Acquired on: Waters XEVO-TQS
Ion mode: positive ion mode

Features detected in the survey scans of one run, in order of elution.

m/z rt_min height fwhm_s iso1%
279.306 6.08 4.3e6 106 -
85.141 6.08 3.8e6 14 -
141.243 6.08 2.4e6 9 -
96.989 6.08 2.1e6 8 -
140.922 6.10 4.6e6 42 -
181.844 6.10 3.8e6 78 -
144.829 6.10 2.9e6 10 -
171.277 6.10 2.7e6 6 -
118.444 6.10 2.5e6 10 -
173.583 6.10 2.4e6 8 -
182.676 6.12 4.9e6 104 -
219.241 6.12 2.8e6 7 -
128.434 6.13 3.5e6 54 -
117.547 6.13 3.4e6 13 -
115.754 6.13 3.3e6 23 -
97.053 6.13 3.2e6 7 -
121.646 6.13 3.1e6 31 -
97.246 6.13 2.8e6 7 -
171.149 6.13 2.4e6 9 -
173.326 6.15 5.8e6 89 -
99.295 6.15 3.5e6 9 -
182.612 6.15 3.4e6 15 -
145.085 6.15 3.1e6 7 -
161.223 6.15 3.1e6 14 -
115.690 6.15 2.8e6 6 -
140.602 6.15 2.7e6 11 -
84.821 6.15 2.6e6 11 -
149.055 6.17 3.8e6 11 -
171.021 6.17 3.2e6 5 -
184.917 6.17 2.9e6 6 -
156.420 6.17 2.9e6 17 -
124.272 6.18 4.7e6 189 -
182.804 6.18 4.3e6 157 -
140.730 6.18 3.5e6 55 -
282.956 6.18 3.3e6 7 -
161.031 6.18 3.3e6 18 -
198.557 6.18 3.0e6 11 -
389.503 6.20 5.8e6 4 -
389.247 6.20 5.8e6 7 -
389.183 6.20 5.7e6 6 -
